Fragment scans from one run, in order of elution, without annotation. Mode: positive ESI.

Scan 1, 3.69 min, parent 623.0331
(269.9381 58)
(289.9458 96)
(331.9525 135)
(351.9591 79)
(353.9591 59)
(373.9644 57)
(393.9693 257)
(395.9685 53)
(413.9757 132)
(415.9710 110)
(455.9886 243)
(457.9821 69)
(475.9916 224)
(477.9849 433)
(540.0056 999)
(541.0026 110)
(558.0164 343)
(623.0312 909)

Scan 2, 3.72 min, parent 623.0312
(125.9966 48)
(289.9396 51)
(331.9564 119)
(333.9494 47)
(351.9606 94)
(353.9578 48)
(393.9706 192)
(413.9762 133)
(415.9709 123)
(455.9900 210)
(457.9870 60)
(475.9921 255)
(477.9859 370)
(478.9868 52)
(540.0062 999)
(541.0156 126)
(558.0175 345)
(623.0322 802)

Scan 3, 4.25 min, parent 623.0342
(289.9419 92)
(331.9576 133)
(351.9624 93)
(353.9600 55)
(373.9639 57)
(393.9709 229)
(395.9665 46)
(413.9787 145)
(415.9761 173)
(455.9865 227)
(457.9850 80)
(475.9927 213)
(477.9877 387)
(478.9883 76)
(540.0047 999)
(541.0058 111)
(558.0164 400)
(623.0344 967)

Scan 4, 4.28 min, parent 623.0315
(289.9446 69)
(290.9285 49)
(331.9532 115)
(351.9605 91)
(353.9544 51)
(393.9706 250)
(395.9685 51)
(413.9782 137)
(415.9732 137)
(455.9876 196)
(457.9822 70)
(475.9938 232)
(477.9880 397)
(478.9914 48)
(540.0056 999)
(541.0066 121)
(558.0182 322)
(623.0320 937)

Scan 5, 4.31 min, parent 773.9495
(208.0656 25)
(227.1486 21)
(319.2388 28)
(337.2517 140)
(338.2548 47)
(462.2667 999)
(463.2705 290)
(464.2657 81)
(480.2753 384)
(481.2782 129)
(482.2794 33)
(498.2875 170)
(499.2944 73)
(516.3000 79)
(517.3049 21)

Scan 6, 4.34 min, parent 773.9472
(227.1493 53)
(227.1778 35)
(319.2447 48)
(337.2555 175)
(338.2619 97)
(462.1204 74)
(462.2661 999)
(463.2177 57)
(463.2758 195)
(464.2644 203)
(480.2126 35)
(480.2732 410)
(481.2693 152)
(498.2244 53)
(498.2872 351)
(499.3022 56)
(500.2928 56)
(516.2900 114)

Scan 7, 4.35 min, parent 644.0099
(337.2473 49)
(462.1783 45)
(462.2542 66)
(502.2206 51)
(515.6735 41)
(538.2498 62)
(554.2415 999)
(555.1679 41)
(555.2477 267)
(556.2501 41)
(557.1920 40)
(572.2238 79)
(572.2623 140)
(602.0296 63)
(615.2204 49)
(644.0063 101)

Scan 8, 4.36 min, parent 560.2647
(126.0275 15)
(187.1442 14)
(233.0792 19)
(263.2326 15)
(311.1577 15)
(337.2598 36)
(525.2498 15)
(538.2643 14)
(547.8238 18)
(554.2487 14)
(556.2599 14)
(557.2582 28)
(558.2119 23)
(560.2602 999)

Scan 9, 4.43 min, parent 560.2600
(140.0737 34)
(201.1486 30)
(382.1075 31)
(393.1487 29)
(497.1707 30)
(554.8740 30)
(558.2392 33)
(560.2595 999)

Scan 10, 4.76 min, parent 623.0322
(287.9496 58)
(289.9409 66)
(329.9603 65)
(331.9545 153)
(351.9579 86)
(393.9695 220)
(395.9637 52)
(413.9757 178)
(415.9756 144)
(455.9874 213)
(457.9721 60)
(475.9959 255)
(477.9903 383)
(540.0031 999)
(541.0096 113)
(558.0172 340)
(559.0237 63)
(623.0349 910)

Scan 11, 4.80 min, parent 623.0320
(289.9436 70)
(329.9596 55)
(331.9571 128)
(351.9615 91)
(353.9561 58)
(393.9671 172)
(395.9695 52)
(413.9775 179)
(415.9746 135)
(455.9857 205)
(457.9774 74)
(475.9946 244)
(477.9911 392)
(478.9967 48)
(540.0071 999)
(541.0063 105)
(558.0145 299)
(623.0331 869)

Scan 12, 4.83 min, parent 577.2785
(142.9424 211)
(142.9667 24)
(147.1326 13)
(148.0017 18)
(160.9564 24)
(161.1376 16)
(193.0514 14)
(250.1950 14)
(255.1061 16)
(328.1792 12)
(351.1947 13)
(393.1678 15)
(450.2856 16)
(461.2928 25)
(524.2709 14)
(542.2985 15)
(575.2197 14)
(577.2755 999)

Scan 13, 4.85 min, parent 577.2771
(142.9431 247)
(148.0130 28)
(217.1054 32)
(250.1896 30)
(264.8956 34)
(332.8457 28)
(339.0047 31)
(433.2597 27)
(458.3417 33)
(461.2873 37)
(475.2004 26)
(477.3705 27)
(538.2677 28)
(577.2805 999)

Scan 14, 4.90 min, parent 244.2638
(181.9860 31)
(183.1667 29)
(192.0566 57)
(215.9981 30)
(226.2562 112)
(244.2636 999)

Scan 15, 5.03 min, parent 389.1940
(133.1094 43)
(145.0547 55)
(205.1342 42)
(233.0292 74)
(267.1833 63)
(276.8969 43)
(289.0459 47)
(327.0841 171)
(347.2930 45)
(358.9525 44)
(389.1982 999)

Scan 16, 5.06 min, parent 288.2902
(100.0796 74)
(106.0896 121)
(107.0898 29)
(226.2465 48)
(244.2704 38)
(260.2506 27)
(268.2018 40)
(268.2606 294)
(269.2052 28)
(269.2678 166)
(270.2789 235)
(286.2158 27)
(286.2731 76)
(288.2885 999)

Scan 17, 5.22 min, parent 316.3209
(106.0918 999)
(109.1010 205)
(116.0770 286)
(134.0769 209)
(134.0936 174)
(135.1215 168)
(149.0684 382)
(151.0019 225)
(165.9845 294)
(166.9854 179)
(167.9931 194)
(171.1183 177)
(226.2247 177)
(226.2620 369)
(256.2640 375)
(257.2675 392)
(279.2426 172)
(298.2747 203)

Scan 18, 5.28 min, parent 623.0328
(287.9500 60)
(289.9431 70)
(291.9398 63)
(331.9549 140)
(351.9612 82)
(393.9666 287)
(413.9795 169)
(415.9719 160)
(455.9875 183)
(457.9882 91)
(475.9919 207)
(477.9894 409)
(540.0049 999)
(541.0101 163)
(558.0170 381)
(559.0217 64)
(621.4217 87)
(623.0332 900)

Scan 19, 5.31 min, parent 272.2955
(272.2959 999)

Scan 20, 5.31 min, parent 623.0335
(287.9467 63)
(289.9465 57)
(291.9365 57)
(331.9483 113)
(351.9571 106)
(373.9600 56)
(393.9733 243)
(413.9791 149)
(415.9746 132)
(455.9859 185)
(457.9875 104)
(475.9901 208)
(477.9852 390)
(478.9901 55)
(540.0059 999)
(541.0076 118)
(558.0160 338)
(623.0324 824)

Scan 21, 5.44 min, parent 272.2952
(228.2708 6)
(254.2852 196)
(255.2874 53)
(256.2647 7)
(272.2948 999)

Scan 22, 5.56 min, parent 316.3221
(104.9780 27)
(105.0397 568)
(106.0399 55)
(106.0900 35)
(107.1017 21)
(146.0505 20)
(149.0082 27)
(149.0635 999)
(150.0664 88)
(254.2766 22)
(296.2953 38)
(298.2898 23)
(298.3163 53)
(314.2944 23)

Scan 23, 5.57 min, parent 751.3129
(129.0583 41)
(135.0063 48)
(177.0171 29)
(198.1016 24)
(306.9387 26)
(337.0614 40)
(337.1027 116)
(338.1133 38)
(402.1635 26)
(437.0075 26)
(437.1912 999)
(438.1862 130)
(439.1765 55)
(439.2047 67)
(737.4038 25)

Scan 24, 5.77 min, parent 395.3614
(138.1315 27)
(180.1778 99)
(181.1669 34)
(197.2039 999)
(198.1923 174)
(199.2063 30)
(377.3501 451)
(378.3527 101)
(395.3600 560)

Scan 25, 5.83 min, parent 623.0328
(204.9783 78)
(289.9469 85)
(331.9563 144)
(351.9594 118)
(353.9550 77)
(373.9621 59)
(393.9714 308)
(413.9768 225)
(415.9658 180)
(455.9884 228)
(457.9731 74)
(475.9962 285)
(477.9882 442)
(478.9947 65)
(540.0049 993)
(541.0026 116)
(558.0176 399)
(623.0304 999)

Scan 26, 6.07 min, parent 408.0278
(100.0788 20)
(123.0908 21)
(123.1211 52)
(135.0143 22)
(213.0497 72)
(224.0467 32)
(225.0501 355)
(226.0572 35)
(227.0583 21)
(241.0443 999)
(242.0470 392)
(243.0458 78)

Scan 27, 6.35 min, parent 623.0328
(289.9417 54)
(290.9362 62)
(291.9431 56)
(329.9581 57)
(331.9536 107)
(351.9639 67)
(393.9658 213)
(395.9646 49)
(413.9745 140)
(415.9732 100)
(455.9855 202)
(457.9862 71)
(475.9878 186)
(477.9905 391)
(540.0045 912)
(541.0069 113)
(558.0153 288)
(623.0308 999)

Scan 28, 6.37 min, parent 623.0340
(248.9814 70)
(289.9466 90)
(311.9495 76)
(331.9554 169)
(333.9503 75)
(351.9572 136)
(393.9274 74)
(393.9725 331)
(413.9778 121)
(415.9722 162)
(455.9886 196)
(475.9923 282)
(477.9891 485)
(478.9862 81)
(540.0041 999)
(541.0127 100)
(558.0151 381)
(623.0310 900)

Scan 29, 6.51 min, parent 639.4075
(111.0499 37)
(166.0426 36)
(184.0708 113)
(265.2716 38)
(311.0970 36)
(339.1578 38)
(448.9165 40)
(472.3707 36)
(482.1150 40)
(639.4022 999)

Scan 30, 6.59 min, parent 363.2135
(108.0742 280)
(121.1078 296)
(126.0706 395)
(130.1640 265)
(139.0799 454)
(268.2967 276)
(363.2116 999)

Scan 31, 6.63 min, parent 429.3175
(105.0730 41)
(184.0803 39)
(254.2856 55)
(264.2666 39)
(306.2579 36)
(324.1802 35)
(427.3259 53)
(429.3139 999)

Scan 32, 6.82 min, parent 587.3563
(121.0700 124)
(149.1073 36)
(163.0766 102)
(177.1323 999)
(178.1328 93)
(189.0929 35)
(200.9450 32)
(207.0657 34)
(207.1032 251)
(217.1211 57)
(263.1650 181)
(300.9407 35)
(301.1278 33)
(558.0016 41)
(585.2831 45)

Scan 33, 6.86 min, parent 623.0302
(289.9446 98)
(291.9415 66)
(331.9530 172)
(333.9549 74)
(351.9606 97)
(353.9556 78)
(393.9673 292)
(395.9675 76)
(413.9762 154)
(415.9699 123)
(455.9839 190)
(475.9930 237)
(477.9876 436)
(478.9752 96)
(540.0035 999)
(541.0096 127)
(558.0164 373)
(623.0315 957)

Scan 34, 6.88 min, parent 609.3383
(125.0010 35)
(191.0690 35)
(202.9624 40)
(220.1714 36)
(333.2274 36)
(343.1760 52)
(346.0577 36)
(607.1809 61)
(607.3260 999)
(607.4290 41)
(609.3379 988)

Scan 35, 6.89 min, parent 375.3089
(95.0871 203)
(96.0962 82)
(97.1043 87)
(101.0657 279)
(109.0873 78)
(109.1056 182)
(119.0731 97)
(123.1239 85)
(137.0769 80)
(239.2414 144)
(240.2437 87)
(257.2539 107)
(309.2849 111)
(357.1793 74)
(357.2961 999)
(358.2318 73)
(358.3012 318)
(359.3005 65)

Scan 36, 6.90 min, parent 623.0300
(289.9423 63)
(290.9177 75)
(331.9487 127)
(351.9585 98)
(353.9564 61)
(393.9714 239)
(413.9716 173)
(415.9662 179)
(416.9531 58)
(455.9825 184)
(457.9807 60)
(475.9863 177)
(477.9853 414)
(540.0064 999)
(541.0061 135)
(557.9493 105)
(558.0126 283)
(623.0328 952)

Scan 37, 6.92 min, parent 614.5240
(611.3218 5)
(614.5231 999)

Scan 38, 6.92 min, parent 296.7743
(97.1063 26)
(121.1053 24)
(135.1208 24)
(138.1309 26)
(163.1453 32)
(170.1953 156)
(180.1770 62)
(181.1675 22)
(197.1612 39)
(197.2033 573)
(198.1865 999)
(199.1916 120)

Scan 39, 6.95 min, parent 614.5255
(204.1071 22)
(216.9162 29)
(301.1265 18)
(337.1014 23)
(614.5176 999)

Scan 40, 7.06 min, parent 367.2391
(116.0289 68)
(116.0562 222)
(156.1187 59)
(156.1447 162)
(172.1198 469)
(173.1166 44)
(184.0784 120)
(264.2727 77)
(365.2670 85)
(365.3025 59)
(367.2368 999)

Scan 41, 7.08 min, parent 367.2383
(111.0541 71)
(116.0127 53)
(116.0431 103)
(116.0597 276)
(117.0564 52)
(121.1060 52)
(123.1197 68)
(148.9751 58)
(156.1375 156)
(172.1208 224)
(173.0954 52)
(184.0800 78)
(264.2580 62)
(365.2189 56)
(365.2629 187)
(367.2400 999)

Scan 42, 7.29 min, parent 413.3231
(133.0463 88)
(134.0378 42)
(147.0625 46)
(173.1111 105)
(175.0925 63)
(184.0782 125)
(189.1007 42)
(190.1138 80)
(257.0187 88)
(264.2654 46)
(283.0009 999)
(283.9987 139)
(285.0007 80)
(300.0262 170)
(301.0348 69)
(356.0904 288)
(357.0739 92)
(413.3208 155)

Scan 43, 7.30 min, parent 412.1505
(134.0481 117)
(147.0597 82)
(160.0853 82)
(173.1103 89)
(174.1114 83)
(184.0736 109)
(190.1141 80)
(282.9219 78)
(283.0010 999)
(283.9982 203)
(284.9943 137)
(298.3474 143)
(300.0163 146)
(301.0293 77)
(356.0914 436)
(358.0903 90)
(410.4429 87)
(412.1481 819)

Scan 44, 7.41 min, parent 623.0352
(204.9697 84)
(287.9503 71)
(289.9462 78)
(331.9539 86)
(351.9677 66)
(393.9266 89)
(393.9666 264)
(413.9734 131)
(415.9726 203)
(455.9877 232)
(457.9734 93)
(475.9917 271)
(477.9895 509)
(478.9883 69)
(540.0050 999)
(541.0104 169)
(558.0103 380)
(623.0307 925)

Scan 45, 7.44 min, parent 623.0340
(287.9420 59)
(289.9457 73)
(292.9273 55)
(331.9520 81)
(333.9489 56)
(351.9617 95)
(353.9547 60)
(393.9710 232)
(413.9792 146)
(415.9721 198)
(455.9888 177)
(457.9807 101)
(475.9935 282)
(477.9910 379)
(540.0060 999)
(541.0048 128)
(558.0234 297)
(623.0334 897)

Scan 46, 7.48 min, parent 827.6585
(135.0091 26)
(146.9901 116)
(184.0766 585)
(185.0838 32)
(227.9628 21)
(264.0865 21)
(274.0883 30)
(425.1971 25)
(425.2346 54)
(425.3222 999)
(426.3217 192)
(427.2423 45)
(427.3397 40)
(428.2498 29)
(443.2408 29)
(573.4659 26)
(648.5113 26)
(771.4943 28)

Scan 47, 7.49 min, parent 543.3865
(96.0893 53)
(140.0681 106)
(141.1178 42)
(162.9976 39)
(200.9547 73)
(338.1005 38)
(383.2780 37)
(523.3303 38)
(540.7891 36)
(541.3726 37)
(543.3882 999)

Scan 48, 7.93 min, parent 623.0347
(125.9937 89)
(290.0020 78)
(290.9198 61)
(331.9526 113)
(351.9635 112)
(353.9459 55)
(354.9427 54)
(393.9701 286)
(413.9824 157)
(415.9654 206)
(455.9879 171)
(475.9921 284)
(477.9864 357)
(478.9933 60)
(540.0071 999)
(541.0110 110)
(558.0093 280)
(623.0320 937)

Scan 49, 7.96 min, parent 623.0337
(125.9972 109)
(311.9435 62)
(331.9562 165)
(349.9686 60)
(351.9637 101)
(393.9720 264)
(411.9938 62)
(413.9747 165)
(415.9752 158)
(455.9928 228)
(457.9805 111)
(475.9916 272)
(477.9890 371)
(540.0092 999)
(541.0005 107)
(558.0242 283)
(559.0144 75)
(623.0305 773)

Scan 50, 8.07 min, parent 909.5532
(134.9984 49)
(184.0806 81)
(200.9570 74)
(226.9563 129)
(262.8321 44)
(265.0094 47)
(283.0196 999)
(284.0298 91)
(286.9907 51)
(305.9807 111)
(310.9269 49)
(341.2948 72)
(443.2669 50)
(627.5316 115)
(649.5009 155)
(650.5129 70)
(667.5567 52)
(909.5662 112)

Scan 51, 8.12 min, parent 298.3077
(184.8931 113)
(186.1858 51)
(298.3100 999)

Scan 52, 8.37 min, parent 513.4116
(161.9933 52)
(184.8900 139)
(283.2675 139)
(393.1322 52)
(475.2826 87)
(511.3312 106)
(511.3646 96)
(513.4149 999)

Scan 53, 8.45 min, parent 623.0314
(289.9456 133)
(329.9606 75)
(333.9561 81)
(353.9568 87)
(373.9632 93)
(393.9724 273)
(395.9659 84)
(411.9754 80)
(413.9724 94)
(455.9919 201)
(475.9705 142)
(475.9977 145)
(477.9932 392)
(539.9294 125)
(540.0088 999)
(541.0112 124)
(558.0137 269)
(623.0289 892)

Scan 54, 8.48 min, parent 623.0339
(269.9396 104)
(274.9274 68)
(331.9466 97)
(351.9526 124)
(353.9550 84)
(393.9726 236)
(413.9794 171)
(415.9514 120)
(455.9898 248)
(457.9795 79)
(475.9955 205)
(477.9942 496)
(478.9787 75)
(539.9109 91)
(540.0076 999)
(540.9962 88)
(558.0186 281)
(623.0370 809)

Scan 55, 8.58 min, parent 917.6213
(163.1186 89)
(259.1691 186)
(415.1762 933)
(416.1149 98)
(416.1746 216)
(471.2298 773)
(472.2448 231)
(527.3003 999)
(528.3047 294)
(563.2237 227)
(581.2405 296)
(582.2385 103)
(583.3621 92)
(619.2906 143)
(637.2865 105)
(675.3507 231)
(693.3656 93)
(731.4199 112)

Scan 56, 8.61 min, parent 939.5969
(158.9632 13)
(200.9570 11)
(216.9232 13)
(219.1809 20)
(226.9561 36)
(362.9025 12)
(362.9311 11)
(463.2137 11)
(485.2318 11)
(521.3549 12)
(661.4105 12)
(662.4016 12)
(731.4932 13)
(756.5276 10)
(937.5323 42)
(937.6002 26)
(937.7529 12)
(939.6027 999)

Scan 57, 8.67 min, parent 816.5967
(95.0908 41)
(97.0917 30)
(146.9655 53)
(146.9883 110)
(161.1255 33)
(164.0102 40)
(184.0448 94)
(184.0774 999)
(185.0809 83)
(200.9503 55)
(216.9254 40)
(611.5237 44)
(633.5225 96)
(677.4859 42)
(677.5639 40)
(697.4753 30)
(755.4903 35)
(757.5078 120)

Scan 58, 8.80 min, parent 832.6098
(146.9846 178)
(158.9676 104)
(184.0761 999)
(185.0764 79)
(200.9556 56)
(216.9256 49)
(226.9524 164)
(227.9417 48)
(299.0535 50)
(369.3651 50)
(378.9023 57)
(420.8725 59)
(469.3302 68)
(525.3972 51)
(627.5323 59)
(649.5153 109)
(650.5168 64)
(830.5457 65)

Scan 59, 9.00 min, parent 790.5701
(125.0118 34)
(146.9630 33)
(146.9820 52)
(184.0755 999)
(185.0811 64)
(186.0804 58)
(194.9989 32)
(200.9524 48)
(216.9243 131)
(226.9545 255)
(244.9749 43)
(262.9917 33)
(270.9658 29)
(607.5070 66)
(729.4576 31)
(731.4999 91)
(732.4696 34)
(787.5428 41)

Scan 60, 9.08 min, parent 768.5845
(146.9862 26)
(158.9684 111)
(167.9921 26)
(184.0759 999)
(185.0737 35)
(186.0728 35)
(200.9594 31)
(207.1017 28)
(218.9155 33)
(226.9521 355)
(294.9415 52)
(298.9808 23)
(313.1757 25)
(337.0250 30)
(362.9146 45)
(588.5380 23)
(765.4818 31)
(766.0386 24)

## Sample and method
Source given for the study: animalia
Instrument: maXis
Preparation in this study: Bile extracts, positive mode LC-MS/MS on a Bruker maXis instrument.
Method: positive mode LC-MS/MS, maXis
Material: bile
Data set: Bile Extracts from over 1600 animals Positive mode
